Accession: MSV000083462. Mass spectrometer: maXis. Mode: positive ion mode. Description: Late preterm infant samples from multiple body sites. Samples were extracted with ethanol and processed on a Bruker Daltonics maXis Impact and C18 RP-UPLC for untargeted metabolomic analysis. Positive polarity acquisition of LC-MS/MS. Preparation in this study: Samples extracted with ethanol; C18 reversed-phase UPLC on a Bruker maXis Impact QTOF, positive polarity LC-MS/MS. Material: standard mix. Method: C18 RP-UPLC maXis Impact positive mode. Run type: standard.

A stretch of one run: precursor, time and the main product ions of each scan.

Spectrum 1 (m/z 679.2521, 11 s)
m/z 337.108: 54 / m/z 338.109: 16 / m/z 365.137: 100 / m/z 366.140: 21 / m/z 367.144: 4

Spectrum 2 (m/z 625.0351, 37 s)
m/z 393.971: 2 / m/z 475.994: 2 / m/z 477.989: 4 / m/z 540.006: 10 / m/z 558.017: 4 / m/z 622.029: 100 / m/z 623.032: 19

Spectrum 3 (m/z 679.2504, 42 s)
m/z 337.105: 56 / m/z 338.109: 12 / m/z 365.075: 5 / m/z 365.136: 100 / m/z 366.140: 22 / m/z 367.139: 5

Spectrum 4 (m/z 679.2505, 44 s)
m/z 337.105: 61 / m/z 338.111: 10 / m/z 365.136: 100 / m/z 366.141: 23 / m/z 391.090: 3 / m/z 622.022: 4

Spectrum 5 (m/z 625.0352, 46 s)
m/z 477.989: 4 / m/z 540.006: 10 / m/z 558.017: 4 / m/z 622.029: 100 / m/z 623.032: 18

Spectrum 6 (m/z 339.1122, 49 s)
m/z 105.036: 19 / m/z 149.010: 6 / m/z 149.058: 5 / m/z 163.076: 17 / m/z 167.019: 8 / m/z 215.019: 5 / m/z 337.106: 100

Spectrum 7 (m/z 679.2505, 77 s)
m/z 337.105: 57 / m/z 338.107: 13 / m/z 365.137: 100 / m/z 366.142: 22 / m/z 622.042: 5

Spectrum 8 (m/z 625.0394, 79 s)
m/z 477.989: 4 / m/z 540.006: 11 / m/z 558.015: 4 / m/z 622.029: 100 / m/z 623.032: 19

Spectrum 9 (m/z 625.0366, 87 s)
m/z 475.993: 2 / m/z 477.989: 4 / m/z 540.006: 10 / m/z 558.017: 3 / m/z 622.029: 100 / m/z 623.032: 19

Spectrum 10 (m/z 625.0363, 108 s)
m/z 393.972: 2 / m/z 475.994: 2 / m/z 477.989: 4 / m/z 540.006: 11 / m/z 558.016: 4 / m/z 622.029: 100 / m/z 623.031: 18

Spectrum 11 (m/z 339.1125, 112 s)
m/z 105.034: 25 / m/z 163.079: 7 / m/z 331.220: 8 / m/z 337.106: 100

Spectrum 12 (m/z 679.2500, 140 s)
m/z 337.105: 50 / m/z 338.108: 11 / m/z 365.136: 100 / m/z 366.096: 3 / m/z 366.141: 24 / m/z 622.027: 4

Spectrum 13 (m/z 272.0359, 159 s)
m/z 65.039: 3 / m/z 80.050: 2 / m/z 92.050: 65 / m/z 93.053: 6 / m/z 108.045: 100 / m/z 109.048: 9 / m/z 110.060: 15 / m/z 116.027: 12 / m/z 120.056: 6 / m/z 156.012: 93 / m/z 157.014: 8 / m/z 158.010: 2

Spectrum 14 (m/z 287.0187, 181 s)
m/z 65.040: 3 / m/z 92.050: 63 / m/z 93.053: 5 / m/z 108.045: 98 / m/z 109.047: 5 / m/z 110.061: 11 / m/z 120.056: 4 / m/z 130.017: 12 / m/z 132.016: 4 / m/z 156.012: 100 / m/z 157.015: 10 / m/z 158.008: 6

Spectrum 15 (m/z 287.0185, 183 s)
m/z 65.040: 4 / m/z 80.050: 2 / m/z 92.050: 67 / m/z 93.054: 5 / m/z 108.045: 100 / m/z 109.048: 7 / m/z 110.060: 13 / m/z 120.057: 5 / m/z 130.017: 12 / m/z 132.013: 3 / m/z 156.012: 93 / m/z 157.014: 7 / m/z 158.008: 5

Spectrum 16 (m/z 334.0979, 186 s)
m/z 105.034: 30 / m/z 106.036: 2 / m/z 149.060: 100 / m/z 150.063: 6 / m/z 197.011: 2 / m/z 215.024: 3

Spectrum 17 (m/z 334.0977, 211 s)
m/z 105.034: 27 / m/z 106.038: 3 / m/z 149.060: 100 / m/z 150.065: 10 / m/z 197.013: 3 / m/z 215.023: 4

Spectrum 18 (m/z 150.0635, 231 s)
m/z 77.040: 21 / m/z 95.049: 30 / m/z 104.999: 5 / m/z 105.035: 100 / m/z 106.046: 6

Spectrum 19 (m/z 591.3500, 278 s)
m/z 105.072: 3 / m/z 233.133: 13 / m/z 278.191: 100 / m/z 279.194: 24 / m/z 280.196: 2

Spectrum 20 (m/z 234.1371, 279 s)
m/z 91.055: 51 / m/z 105.070: 17 / m/z 115.055: 12 / m/z 117.070: 27 / m/z 129.069: 14 / m/z 141.071: 11 / m/z 155.085: 25 / m/z 178.077: 25 / m/z 190.079: 10 / m/z 191.085: 58 / m/z 192.093: 28 / m/z 203.085: 57 / m/z 204.093: 57 / m/z 205.101: 61 / m/z 217.101: 35 / m/z 218.109: 100 / m/z 219.112: 26 / m/z 234.138: 14

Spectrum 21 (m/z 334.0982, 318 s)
m/z 105.034: 30 / m/z 106.035: 2 / m/z 149.060: 100 / m/z 150.064: 6 / m/z 197.014: 3 / m/z 215.022: 7 / m/z 285.068: 2

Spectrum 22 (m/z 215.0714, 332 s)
m/z 103.007: 9 / m/z 105.037: 10 / m/z 121.016: 12 / m/z 139.028: 7 / m/z 156.080: 6 / m/z 184.113: 100 / m/z 185.117: 18 / m/z 190.048: 7 / m/z 196.113: 8 / m/z 197.011: 8 / m/z 212.106: 95 / m/z 213.109: 10

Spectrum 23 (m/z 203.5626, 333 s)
m/z 103.006: 7 / m/z 105.034: 8 / m/z 121.016: 9 / m/z 139.027: 4 / m/z 156.081: 8 / m/z 184.113: 100 / m/z 185.116: 11 / m/z 196.113: 6

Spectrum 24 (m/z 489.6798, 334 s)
m/z 268.098: 26 / m/z 269.101: 5 / m/z 286.108: 2 / m/z 305.083: 4 / m/z 314.087: 22 / m/z 315.091: 2 / m/z 316.087: 4 / m/z 319.099: 9 / m/z 328.103: 44 / m/z 329.106: 4 / m/z 333.114: 30 / m/z 334.099: 8 / m/z 342.119: 100 / m/z 343.122: 11 / m/z 344.116: 2 / m/z 378.087: 2 / m/z 388.108: 7 / m/z 489.678: 8

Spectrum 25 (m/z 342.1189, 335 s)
m/z 105.033: 12 / m/z 163.076: 10 / m/z 184.111: 5 / m/z 212.108: 7 / m/z 268.097: 100 / m/z 269.101: 16 / m/z 270.103: 2 / m/z 286.108: 11 / m/z 298.076: 3 / m/z 305.088: 2 / m/z 314.087: 16 / m/z 316.087: 19 / m/z 319.100: 5 / m/z 328.102: 18 / m/z 333.113: 4 / m/z 334.097: 31 / m/z 335.099: 7 / m/z 342.118: 13

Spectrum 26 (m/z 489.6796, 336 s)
m/z 268.098: 31 / m/z 269.101: 5 / m/z 286.106: 3 / m/z 305.084: 3 / m/z 314.088: 23 / m/z 316.086: 5 / m/z 319.100: 10 / m/z 328.104: 49 / m/z 329.106: 4 / m/z 333.115: 29 / m/z 334.098: 10 / m/z 335.099: 2 / m/z 342.119: 100 / m/z 343.122: 11 / m/z 360.076: 2 / m/z 378.088: 3 / m/z 388.106: 9 / m/z 489.680: 6

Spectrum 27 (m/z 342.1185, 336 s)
m/z 105.034: 45 / m/z 163.076: 40 / m/z 184.113: 6 / m/z 212.110: 8 / m/z 268.058: 4 / m/z 268.097: 100 / m/z 269.100: 12 / m/z 286.106: 8 / m/z 305.087: 5 / m/z 314.087: 28 / m/z 316.085: 26 / m/z 317.087: 5 / m/z 328.102: 25 / m/z 329.107: 4 / m/z 333.116: 4 / m/z 334.097: 41 / m/z 335.103: 5 / m/z 342.119: 18

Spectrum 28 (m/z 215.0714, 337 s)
m/z 56.967: 5 / m/z 84.959: 5 / m/z 95.048: 5 / m/z 103.007: 11 / m/z 105.033: 12 / m/z 139.029: 11 / m/z 149.941: 5 / m/z 184.112: 100 / m/z 185.115: 18 / m/z 212.107: 81 / m/z 213.111: 11

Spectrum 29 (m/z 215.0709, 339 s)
m/z 105.035: 24 / m/z 133.927: 20 / m/z 184.112: 88 / m/z 197.012: 49 / m/z 212.107: 100

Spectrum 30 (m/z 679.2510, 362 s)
m/z 337.106: 58 / m/z 338.109: 16 / m/z 365.136: 100 / m/z 366.139: 24
